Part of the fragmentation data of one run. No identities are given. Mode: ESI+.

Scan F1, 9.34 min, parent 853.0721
50-100%	853.0713
0-15%	175.1290, 157.1226, 665.3926, 375.2022, 563.3595, 447.2883, 186.1256, 215.1373, 433.2353, 166.0888, 781.4883, 549.3137, 117.0876, 491.2928, 621.4103, 521.3157, 159.1377, 291.2151, 679.4585, 389.2445, 840.5359

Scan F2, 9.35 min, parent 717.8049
50-100%	717.7995
0-15%	177.1109, 391.2319, 115.0755, 133.0860, 175.1310, 87.0429, 117.0905, 461.2914, 521.3268, 714.7723, 628.3997, 319.1715, 396.2300, 454.2737, 173.0962, 490.3068, 417.2618, 639.3859, 435.2469, 491.2818, 108.0854

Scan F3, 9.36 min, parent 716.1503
50-100%	133.0846, 117.0900, 115.0739, 681.4317, 99.0781, 144.0771, 166.0884, 175.1327, 188.1024, 449.2685
15-50%	695.4510, 425.2544, 579.3760, 623.4055, 463.2862, 233.1716, 477.2996, 468.2863, 639.3920, 389.2498, 391.2206, 360.2046

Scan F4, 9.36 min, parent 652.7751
50-100%	115.0753, 563.3705, 649.4156, 117.0908, 175.1326, 389.2473, 418.2470, 639.3828, 505.3232, 87.0426, 417.2474
15-50%	197.1173, 447.2738, 447.2841, 503.3213, 621.4092, 273.1629, 567.3280, 534.3231, 564.3745, 313.1953, 331.2034

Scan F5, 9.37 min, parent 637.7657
50-100%	117.0905, 389.2446, 447.2898, 505.3333, 563.3706
15-50%	634.4099, 635.4064, 133.0864, 581.3400, 313.1933, 361.2143, 380.2372, 351.2195, 407.2209, 421.2344, 363.1929, 233.1711, 103.0409, 89.0577, 342.2143, 157.1221, 108.0862

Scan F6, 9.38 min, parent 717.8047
50-100%	717.8028
0-15%	447.2794, 188.0997, 117.0907, 89.0595, 115.0743, 663.4355, 133.0858, 99.0786, 410.2528, 563.3661, 175.1312, 520.3180, 483.3222, 177.1127, 377.2029, 363.1972, 681.4361, 679.4540, 134.0894, 449.2690, 157.1247

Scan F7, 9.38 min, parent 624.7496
50-100%	622.0287
15-50%	623.0304
0-15%	540.0051, 477.9894, 624.7432, 558.0150, 475.9933, 393.9699, 455.9874, 541.0055, 413.9767, 415.9722, 351.9581, 331.9531, 289.9401, 457.9831

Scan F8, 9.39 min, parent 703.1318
50-100%	703.1282
0-15%	117.0905, 133.0856, 175.1358, 115.0755, 361.2208, 498.2902, 333.1920, 490.3140, 651.4291, 388.2511, 144.0772, 172.1079, 565.3635, 667.4323, 512.3282, 405.2492, 381.2326, 505.3149, 521.3277, 255.1554, 519.3306

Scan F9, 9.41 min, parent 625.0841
50-100%	622.0293
15-50%	623.0320
0-15%	540.0062, 625.0803, 477.9878, 558.0160, 475.9907, 331.9521, 413.9762, 455.9853, 541.0089, 393.9709, 351.9591, 415.9713, 117.0905, 505.3344, 329.9573, 478.9897, 447.2906, 245.9349, 290.9282, 269.9364

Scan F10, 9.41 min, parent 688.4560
50-100%	688.4542
0-15%	117.0911, 115.0751, 175.1332, 403.2391, 417.2553, 177.1112, 133.0854, 87.0444, 463.2798, 381.2336, 519.3413, 233.1720, 391.2273, 477.2997, 349.1813, 99.0810, 512.8223, 151.0848, 432.2749, 535.3405, 316.1836

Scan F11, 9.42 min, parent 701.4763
50-100%	117.0911, 175.1349, 698.4491, 698.4557, 133.0855
15-50%	108.0859, 177.1138, 403.2421, 197.1130, 144.0763, 468.2927, 507.3177, 315.1838, 186.1196, 157.1204, 233.1752, 147.1068, 493.3080, 539.3230, 331.2065, 433.2654, 402.2516

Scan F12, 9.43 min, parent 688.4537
50-100%	688.4499
0-15%	117.0909, 175.1330, 447.2849, 87.0431, 133.0858, 393.2126, 621.3992, 233.1720, 585.3543, 255.1539, 89.0602, 408.2222, 115.0742, 349.1764, 389.2388, 157.1220, 535.3356, 507.3060, 491.2751, 144.0741, 271.1506

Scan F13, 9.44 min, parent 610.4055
50-100%	610.4027
0-15%	447.2907, 389.2455, 313.1953, 505.3317, 331.2078, 493.2905, 333.1869, 445.2788, 329.1964, 563.3784, 565.3529, 584.3784, 377.2108, 435.2508, 99.0790, 380.2389, 497.3036, 87.0452, 546.3402, 448.2949, 387.2355

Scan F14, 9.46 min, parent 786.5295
50-100%	786.5298
0-15%	447.2878, 389.2463, 505.3259, 679.4484, 621.4105, 563.3689, 117.0886, 175.1320, 737.4911, 215.1435, 233.1720, 99.0806, 186.1211, 313.1934, 448.2893, 564.3681, 738.4893, 157.1222, 157.0993, 429.2745, 622.4142

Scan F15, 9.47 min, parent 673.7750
50-100%	673.7705
0-15%	447.2859, 175.1321, 117.0889, 115.0723, 672.1698, 463.2816, 377.2085, 363.1954, 581.3483, 313.1925, 389.2437, 607.3874, 387.2235, 393.2022, 509.2901, 563.3658, 497.3171, 395.2489, 621.4094, 425.2537, 99.0782

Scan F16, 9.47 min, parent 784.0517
50-100%	781.5023, 781.1677, 447.2867, 780.8362, 389.2463, 505.3281, 781.8372, 117.0894
15-50%	621.4090, 563.3716, 737.4901, 233.1709, 175.1311, 115.0744, 679.4519, 186.1224, 215.1433, 157.1186, 448.2948, 176.1333, 371.2363, 313.1940

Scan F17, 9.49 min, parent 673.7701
50-100%	673.7659
0-15%	389.2437, 447.2790, 117.0892, 177.1094, 393.1991, 563.3660, 567.3219, 133.0838, 157.1212, 625.3639, 505.3161, 255.1500, 371.2278, 349.1791, 446.2715, 407.2164, 195.1071, 672.1684, 233.1704, 439.2673, 607.3820

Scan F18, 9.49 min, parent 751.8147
50-100%	751.8118
0-15%	117.0897, 133.0826, 99.0789, 115.0736, 498.2927, 447.2636, 175.1297, 403.2400, 463.2766, 521.3176, 711.4413, 197.1102, 393.2009, 449.2639, 507.3034, 623.3755, 157.1200, 349.1786, 421.2345, 461.7781, 497.2986

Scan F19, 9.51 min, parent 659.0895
50-100%	659.0861
0-15%	117.0877, 157.1171, 505.3219, 175.1282, 389.2385, 108.0814, 115.0722, 447.2795, 133.0835, 563.3620, 103.0380, 465.2575, 425.2532, 313.1908, 99.0798, 637.3914, 490.8064, 653.3899, 657.1493, 349.1738, 433.2651

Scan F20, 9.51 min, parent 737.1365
50-100%	737.1365
0-15%	117.0882, 177.1076, 115.0736, 157.1170, 417.2463, 683.4110, 175.1291, 461.2775, 639.3747, 725.4406, 512.3115, 89.0572, 449.2642, 623.3777, 498.2961, 476.2838, 393.1981, 133.0830, 432.7583, 667.3990, 411.2336

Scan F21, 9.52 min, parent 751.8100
50-100%	751.8108
0-15%	417.2553, 455.2451, 117.0866, 177.1065, 99.0786, 749.4700, 147.0979, 435.2424, 115.0697, 133.0826, 549.3458, 319.1584, 215.1630, 89.0565, 415.2512, 505.3212, 418.7404, 482.3025, 535.3254, 453.2802, 389.7199

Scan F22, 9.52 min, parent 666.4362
50-100%	447.2788, 117.0888, 133.0818, 349.1729, 505.3192, 581.3378, 389.2367, 407.2163
15-50%	331.1934, 476.2845, 409.2592, 166.0840, 233.1673, 429.2639, 447.7602, 157.1206, 177.1054, 360.2029, 621.3993, 664.4190, 418.2464, 592.3629

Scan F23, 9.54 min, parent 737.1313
50-100%	737.1312
0-15%	117.0869, 177.1067, 432.2467, 175.1237, 565.3398, 133.0824, 374.2155, 115.0720, 377.1925, 505.3084, 725.4450, 549.3422, 331.1948, 593.3735, 89.0565, 347.1969, 521.3043, 363.1906, 683.4065, 433.2314, 562.3411

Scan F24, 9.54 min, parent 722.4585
50-100%	722.4565
0-15%	133.0823, 117.0872, 177.1084, 175.1286, 115.0724, 157.1156, 377.2031, 144.0720, 391.2173, 579.3497, 99.0756, 375.2227, 563.3479, 108.0819, 667.4051, 592.3541, 374.2155, 679.4354, 477.2858, 653.3841, 255.1499

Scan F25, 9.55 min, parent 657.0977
50-100%	117.0873, 654.4049, 175.1280, 389.2345, 653.7368, 654.0733, 454.2657, 563.3594, 653.3964, 177.1076
15-50%	447.2772, 421.2258, 491.3054, 595.3484, 233.1701, 425.2479, 396.2275, 133.0797, 387.2181, 99.0754, 255.1478, 505.3191

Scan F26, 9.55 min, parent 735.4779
50-100%	117.0881, 732.1144, 175.1296, 133.0825, 732.4584
15-50%	233.1662, 665.4211, 115.0709, 534.3147, 454.2618, 563.3554, 103.0693, 641.3469, 173.1075, 733.1293, 479.2689, 449.2519, 621.3922, 679.4388, 506.3065, 418.2407, 463.2751

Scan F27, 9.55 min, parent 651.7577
50-100%	447.2778, 175.1281, 117.0874, 363.1865, 454.2720, 389.2377, 255.1528, 380.2353
15-50%	157.0997, 505.3208, 421.2286, 425.2479, 483.2853, 99.0767, 541.8279, 409.2533, 448.2834, 512.3153, 595.3389, 133.0832, 115.0708, 483.7940

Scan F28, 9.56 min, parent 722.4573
50-100%	722.4537
0-15%	117.0875, 115.0706, 133.0815, 374.2114, 144.0727, 89.0564, 375.2234, 668.0848, 347.1938, 177.1078, 697.4058, 197.1093, 579.3489, 637.3880, 607.3688, 433.2645, 681.4173, 668.4030, 319.1645, 157.1182, 361.2032

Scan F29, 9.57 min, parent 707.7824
50-100%	707.7787
0-15%	133.0820, 117.0878, 175.1252, 490.2941, 396.2283, 177.1070, 405.2285, 389.2361, 463.2728, 381.2231, 363.1880, 651.3969, 352.2024, 439.2632, 377.2022, 115.0723, 454.2569, 497.3013, 99.0772, 391.2204, 555.3376

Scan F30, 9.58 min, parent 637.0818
50-100%	447.2784, 389.2372, 117.0865, 490.2920
15-50%	377.2092, 313.1877, 133.0812, 461.2760, 319.1637, 493.2766, 505.3123, 403.2360, 175.1262, 342.2060, 186.1186, 351.2165, 432.2563, 403.7392, 490.7958, 551.3264, 345.1969, 438.2754

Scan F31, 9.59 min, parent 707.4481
50-100%	707.4464
0-15%	133.0853, 463.2779, 89.0566, 367.2093, 97.0623, 419.2530, 425.2502, 87.0443, 117.0865, 233.1687, 175.1292, 504.3123, 377.2043, 637.3976, 454.2750, 595.3482, 396.2307, 563.3548, 493.2875, 99.0777, 684.4083

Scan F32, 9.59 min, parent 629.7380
50-100%	629.7338
0-15%	505.3177, 447.2786, 117.0867, 563.3575, 627.8820, 389.2378, 623.3816, 331.2000, 433.2599, 410.7461, 435.2456, 429.2638, 371.2257, 449.2633, 157.1152, 477.2958, 621.3992, 439.2720, 333.1765, 233.1706, 99.0802

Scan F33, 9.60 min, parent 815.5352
50-100%	815.5345
0-15%	447.2773, 117.0870, 175.1281, 233.1689, 389.2401, 737.4826, 621.3983, 186.1174, 115.0709, 563.3592, 505.3194, 679.4418, 313.1908, 157.1176, 506.3192, 761.1335, 795.5182, 390.2463, 448.2787, 331.2018, 108.0826

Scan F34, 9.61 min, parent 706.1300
50-100%	117.0875, 175.1272, 447.2757
15-50%	108.0809, 115.0732, 667.3978, 157.1176, 433.2669, 133.0811, 177.1090, 681.4141, 697.4140, 99.0774, 144.0733, 233.1681, 505.3109, 703.4426, 702.7797, 409.2567, 390.2396, 403.7426, 611.3433

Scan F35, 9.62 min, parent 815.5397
50-100%	815.5402
0-15%	505.3204, 117.0879, 389.2415, 447.2803, 679.4399, 233.1685, 621.4048, 563.3600, 157.0992, 737.4810, 175.1292, 506.3239, 186.1211, 622.4059, 157.1183, 331.2003, 115.0728, 390.2407, 795.5249, 313.1880, 738.4899

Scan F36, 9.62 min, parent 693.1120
50-100%	693.1080
0-15%	115.0721, 177.1064, 117.0887, 133.0838, 447.2796, 233.1686, 407.2181, 639.3735, 391.2216, 373.2174, 435.2506, 197.1090, 389.2379, 548.3292, 505.3133, 681.4242, 461.2766, 425.2610, 651.4141, 475.2804, 431.2664

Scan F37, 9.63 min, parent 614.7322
50-100%	614.7275
0-15%	447.2836, 563.3576, 117.0871, 389.2409, 505.3222, 108.0817, 449.2590, 133.0839, 115.0735, 175.1266, 533.3417, 157.1192, 99.0787, 463.2710, 87.0428, 507.3044, 579.3594, 351.2088, 417.2574, 450.2574, 504.3112

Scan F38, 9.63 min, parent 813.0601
50-100%	447.2822, 679.4430, 563.3599, 117.0877, 505.3203, 186.1197, 737.4850, 175.1286
15-50%	621.4028, 389.2383, 809.8355, 506.3236, 157.1167, 564.3683, 233.1690, 795.5251, 622.4078, 448.2807, 331.2007, 313.1910, 810.4988, 157.0996

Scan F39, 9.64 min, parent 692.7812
50-100%	692.7780
0-15%	117.0879, 115.0728, 389.2380, 505.3203, 175.1299, 233.1717, 133.0839, 621.4015, 349.1764, 87.0411, 99.0788, 679.4349, 639.3748, 144.0730, 512.3088, 197.1092, 447.2739, 439.2668, 380.2377, 625.3619, 305.1550

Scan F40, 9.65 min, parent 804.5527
50-100%	447.2828, 389.2442, 505.3247, 563.3646, 621.4045, 175.1297, 117.0884
15-50%	679.4438, 186.1208, 737.4810, 233.1705, 331.2029, 448.2854, 313.1928, 157.1208, 115.0723, 795.5278, 506.3240, 680.4534, 429.2725, 371.2339, 622.4074

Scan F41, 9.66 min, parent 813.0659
50-100%	621.4042, 447.2827, 505.3243, 563.3647, 389.2437, 117.0882, 175.1292, 809.5007, 679.4467, 809.8429, 756.1485
15-50%	756.4848, 331.2034, 737.4839, 186.1211, 233.1697, 115.0718, 622.4069, 756.8183, 99.0766, 157.1163, 795.5294

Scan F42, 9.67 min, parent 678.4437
50-100%	678.4406
0-15%	117.0892, 389.2472, 115.0730, 447.2844, 175.1326, 523.2987, 505.3344, 108.0822, 506.3196, 421.2320, 549.3502, 349.1763, 99.0785, 87.0417, 468.2947, 563.3718, 333.1789, 375.2204, 417.2543, 89.0583, 395.2433

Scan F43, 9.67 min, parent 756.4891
50-100%	756.4879
0-15%	117.0889, 133.0847, 702.1129, 177.1098, 425.2504, 739.4670, 157.1189, 175.1317, 722.4533, 695.4478, 446.2853, 637.4080, 447.2823, 166.0884, 753.4857, 233.1712, 468.2925, 753.7918, 461.2904, 432.7723, 754.4975

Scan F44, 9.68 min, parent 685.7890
50-100%	117.0895, 349.1761, 447.2794, 133.0852, 389.2383, 175.1312, 144.0738, 505.3123, 476.2870, 581.3377, 563.3544, 99.0773, 523.3008, 115.0729, 505.8045
15-50%	313.1925, 621.4042, 409.2649, 360.2071, 534.3232, 157.1206, 87.0417

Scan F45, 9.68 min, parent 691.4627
50-100%	447.2813, 389.2408, 688.1045, 679.4489, 688.4458, 563.3611, 505.3200, 117.0887
15-50%	175.1291, 349.1798, 133.0844, 115.0751, 687.7690, 621.4069, 639.3841, 351.2190, 418.2479, 487.3207, 313.1937, 465.2594, 179.1130, 496.3259

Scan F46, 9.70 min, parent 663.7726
50-100%	663.7669
0-15%	117.0892, 175.1305, 447.2851, 133.0852, 115.0729, 99.0800, 419.2569, 537.3215, 505.3307, 233.1723, 87.0417, 319.1714, 653.3991, 151.0812, 661.4342, 157.1203, 313.1988, 261.1244, 375.2278, 621.4032, 374.2210

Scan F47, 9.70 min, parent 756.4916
50-100%	756.4910
0-15%	133.0832, 177.1081, 117.0898, 108.0837, 144.0735, 175.1308, 367.2148, 521.3266, 349.1761, 570.3459, 462.2715, 99.0809, 115.0736, 702.4542, 89.0573, 410.2517, 195.1083, 549.3531, 607.3864, 157.1199, 507.3131

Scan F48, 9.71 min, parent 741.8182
50-100%	741.8144
0-15%	117.0889, 367.2121, 133.0851, 87.0435, 477.2922, 687.4406, 177.1114, 391.2214, 711.4408, 419.2563, 511.8271, 144.0733, 447.2758, 667.4150, 621.3979, 483.2907, 166.0844, 191.1255, 233.1720, 445.2668, 709.4519

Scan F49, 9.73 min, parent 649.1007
50-100%	649.0924
0-15%	115.0741, 505.3268, 175.1295, 117.0891, 99.0781, 389.2481, 395.2397, 447.2821, 391.2274, 157.1202, 108.0842, 647.4269, 133.0856, 255.1553, 371.2365, 197.1138, 477.2995, 313.1959, 331.2013, 507.3055, 417.2580

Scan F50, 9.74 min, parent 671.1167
50-100%	117.0900, 505.3313, 175.1311, 447.2893, 389.2453
15-50%	483.2967, 621.4094, 570.8578, 380.2410, 425.2602, 563.3693, 157.1219, 133.0849, 396.2400, 367.2224, 409.2662, 233.1721, 313.1936, 331.2019, 108.0837, 363.1916, 390.2466

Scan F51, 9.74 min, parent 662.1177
50-100%	389.2473, 563.3699, 447.2884, 175.1304, 621.4059, 505.3301, 658.7582, 115.0731, 435.2539, 371.2358, 117.0894
15-50%	519.3259, 445.2654, 331.2032, 421.2402, 133.0837, 108.0832, 177.1098, 313.1941, 551.3321, 493.2974, 99.0795

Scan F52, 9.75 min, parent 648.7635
50-100%	648.7593
0-15%	117.0897, 389.2474, 505.3277, 621.4084, 563.3748, 313.1941, 435.2564, 319.1664, 447.2911, 333.1813, 375.2296, 497.3165, 108.0831, 175.1317, 157.1227, 637.4053, 115.0744, 380.2390, 87.0419, 331.2061, 555.3550

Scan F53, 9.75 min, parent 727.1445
50-100%	727.1432
0-15%	133.0840, 117.0896, 99.0794, 593.3870, 157.1225, 115.0736, 609.3862, 435.2495, 391.2213, 175.1324, 177.1113, 389.2429, 419.2564, 363.1944, 653.4100, 347.2000, 403.2377, 331.2069, 424.2702, 431.2588, 683.4082

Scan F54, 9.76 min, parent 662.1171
50-100%	447.2883, 389.2461, 609.3732, 117.0899, 621.4142, 505.3296, 175.1311, 563.3691, 461.2863, 331.2061, 313.1944
15-50%	658.7662, 519.3278, 115.0719, 177.1109, 659.4213, 351.2209, 186.1236, 255.1574, 374.2188, 460.2888, 377.2136

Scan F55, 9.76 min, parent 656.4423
50-100%	117.0895, 447.2853, 389.2465
15-50%	133.0856, 175.1324, 313.2013, 432.2657, 233.1723, 331.2065, 461.2864, 377.2112, 505.3279, 548.3522, 438.2844, 519.3242, 490.3068, 490.8124, 621.4117, 551.3335, 467.3053, 497.3142, 374.2263

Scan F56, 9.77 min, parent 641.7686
50-100%	447.2853, 333.1810, 389.2503, 449.2675, 505.3286, 621.4144, 497.3141, 468.2875, 391.2235, 175.1299, 313.1939, 439.2736, 117.0888, 409.2628, 410.2527
15-50%	115.0745, 133.0850, 446.2755, 507.3105, 380.2408, 233.1706, 563.3672

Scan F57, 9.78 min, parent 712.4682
50-100%	712.4655
0-15%	117.0897, 695.4390, 651.4178, 175.1290, 87.0447, 505.3209, 405.2385, 115.0729, 99.0808, 475.2907, 381.2338, 133.0840, 439.2699, 157.1205, 435.2485, 449.2688, 579.3596, 233.1725, 108.0862, 330.1987, 504.8064

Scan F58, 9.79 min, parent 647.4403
50-100%	447.2840, 117.0901, 389.2437, 505.3217, 439.2734, 563.3690, 175.1315, 449.2630
15-50%	621.4061, 380.2376, 115.0744, 233.1689, 410.2483, 108.0831, 371.2335, 352.7073, 333.1818, 381.2309, 157.1200, 565.3447, 435.2522, 551.3296

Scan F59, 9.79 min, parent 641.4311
50-100%	391.2235, 380.2396, 389.2463, 410.2520, 447.2842, 468.2896, 449.2629, 621.4102, 117.0891, 505.3261, 409.2594, 563.3641, 381.2268, 410.7519, 439.2735, 233.1719
15-50%	352.2099, 108.0841, 115.0736, 186.1223, 503.3189, 342.2162

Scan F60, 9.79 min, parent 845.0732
50-100%	845.0732
0-15%	621.4133, 790.5135, 117.0895, 447.2889, 175.1316, 389.2454, 505.3295, 790.8438, 843.5593, 679.4518, 331.2060, 233.1707, 563.3726, 737.4913, 738.4924, 313.1918, 795.5335, 790.1759, 506.3337, 622.4153, 448.2950

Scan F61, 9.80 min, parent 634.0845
50-100%	634.0826
0-15%	447.2864, 117.0891, 391.2248, 505.3224, 175.1288, 115.0741, 389.2446, 621.4070, 563.3698, 331.2059, 351.2166, 475.2949, 108.0839, 405.2384, 467.3074, 438.2806, 89.0608, 448.2905, 388.2427, 417.2518, 429.2765

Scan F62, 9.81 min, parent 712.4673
50-100%	712.4635
0-15%	89.0592, 117.0892, 133.0834, 157.1191, 505.3213, 175.1301, 233.1714, 389.2444, 563.3622, 333.1878, 349.1787, 697.4337, 482.2943, 621.4025, 144.0754, 177.1118, 534.3275, 593.3799, 609.3702, 679.4471, 625.3677

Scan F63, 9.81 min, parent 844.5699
50-100%	844.5693
0-15%	790.1733, 621.4097, 447.2849, 737.4921, 117.0891, 563.3668, 389.2409, 505.3286, 175.1303, 790.5076, 790.8513, 679.4470, 791.1774, 186.1219, 564.3737, 796.5396, 233.1741, 795.5341, 206.1347, 215.1419, 738.5048

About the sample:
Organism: Mus musculus
Acquired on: maXis
Treatment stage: Post-treatment
Material: feces
Treatment: drinking water only (control)
Method: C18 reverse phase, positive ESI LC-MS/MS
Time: day after treatment: d10
